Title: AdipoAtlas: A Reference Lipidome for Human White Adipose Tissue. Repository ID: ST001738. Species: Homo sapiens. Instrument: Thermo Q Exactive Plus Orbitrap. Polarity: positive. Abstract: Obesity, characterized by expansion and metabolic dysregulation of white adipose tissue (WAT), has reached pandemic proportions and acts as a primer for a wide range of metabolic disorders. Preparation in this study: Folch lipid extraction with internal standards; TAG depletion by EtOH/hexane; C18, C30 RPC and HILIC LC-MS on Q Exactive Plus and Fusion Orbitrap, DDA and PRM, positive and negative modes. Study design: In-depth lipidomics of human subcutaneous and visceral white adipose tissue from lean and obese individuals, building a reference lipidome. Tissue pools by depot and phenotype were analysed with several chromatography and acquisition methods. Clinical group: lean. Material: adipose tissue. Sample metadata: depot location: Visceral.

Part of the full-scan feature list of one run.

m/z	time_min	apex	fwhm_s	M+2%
149.023	14.30	1.7e6	4	-
159.011	14.30	1.6e6	20	-
114.092	14.30	1.4e6	32	-
141.000	14.30	4.0e6	6	-
223.096	14.31	9.4e5	4	-
447.383	14.32	1.4e6	10	-
149.023	14.33	1.7e6	7	-
214.084	14.35	1.2e6	5	-
651.461	14.35	6.7e5	10	-
102.092	14.37	3.2e6	8	-
985.888	14.38	3.9e6	7	24
520.413	14.38	3.4e6	13	7
445.368	14.38	7.7e5	27	-
214.084	14.42	1.2e6	9	-
125.986	14.45	9.5e5	26	-
102.092	14.47	2.3e6	2	-
114.092	14.47	1.4e6	8	-
214.085	14.47	1.2e6	16	-
226.951	14.48	2.5e6	6	-
531.409	14.48	5.8e5	13	-
102.092	14.49	2.8e6	3	-
149.023	14.49	1.7e6	5	-
462.361	14.50	1.0e6	9	7
141.000	14.51	3.6e6	6	-
223.096	14.51	1.0e6	10	-
226.951	14.53	2.4e6	11	-
102.092	14.54	2.2e6	4	-
428.365	14.54	5.8e5	14	-
450.347	14.55	7.5e5	10	-
165.091	14.56	5.7e5	12	-
214.084	14.58	1.2e6	14	-
214.095	14.59	1.3e6	10	-
102.092	14.61	1.8e6	2	-
383.331	14.62	2.3e6	13	5
184.073	14.62	6.6e5	7	-
141.000	14.62	3.8e6	7	-
159.011	14.62	1.5e6	6	-
103.956	14.62	1.4e6	50	-
114.092	14.62	1.4e6	4	-
697.525	14.63	3.2e6	15	11
102.092	14.63	2.4e6	3	-
765.512	14.64	7.9e5	13	11
409.383	14.64	6.5e5	14	-
125.986	14.65	9.1e5	7	-
114.092	14.67	1.3e6	5	-
159.030	14.67	8.1e5	28	-
214.095	14.69	1.2e6	20	-
102.092	14.72	2.4e6	8	-
226.951	14.72	2.1e6	5	-
141.000	14.73	3.3e6	2	-
114.092	14.75	1.4e6	2	-
444.420	14.75	6.5e5	10	-
678.506	14.77	8.0e5	17	-
141.000	14.79	3.6e6	7	-
102.092	14.81	3.1e6	7	-
114.092	14.81	1.3e6	4	-
184.073	14.81	1.0e6	7	-
791.528	14.81	9.6e5	10	16
723.541	14.82	4.7e6	10	9
149.023	14.82	1.7e6	6	-
158.154	14.83	7.0e5	18	-
184.073	14.85	8.1e5	5	-
409.310	14.86	1.9e6	11	-
226.951	14.87	1.8e6	3	-
159.011	14.87	1.5e6	16	-
100.076	14.88	5.7e6	20	-
410.313	14.88	5.9e5	11	-
223.096	14.90	1.1e6	14	-
159.030	14.90	7.8e5	11	-
214.084	14.91	1.3e6	22	-
114.092	14.92	1.4e6	3	-
226.951	14.93	1.9e6	5	-
149.023	14.93	1.7e6	3	-
184.073	14.93	6.3e5	5	-
100.076	14.94	5.4e6	3	-
102.092	14.94	2.4e6	6	-
159.030	14.94	7.6e5	4	-
199.189	14.96	1.8e6	905	-
989.919	14.99	4.9e6	8	24
523.432	14.99	1.2e6	14	-
530.442	14.99	9.3e5	9	-
704.522	15.01	1.8e6	18	15
114.092	15.01	1.3e6	5	-
754.538	15.01	1.3e6	13	14
522.428	15.02	3.7e6	13	-
214.095	15.03	1.0e6	6	-
102.092	15.04	1.5e6	2	-
141.000	15.06	3.9e6	3	-
114.092	15.06	1.5e6	4	-
103.956	15.06	1.5e6	13	-
214.095	15.06	1.1e6	8	-
121.966	15.06	6.6e5	13	-
118.065	15.07	2.3e6	49	-
830.569	15.08	1.7e6	15	16
186.044	15.08	7.3e5	107	-
125.986	15.10	9.2e5	29	-
215.096	15.10	6.3e5	6	-
141.000	15.11	3.9e6	4	-
149.023	15.11	1.7e6	3	-
469.365	15.12	2.9e6	10	7
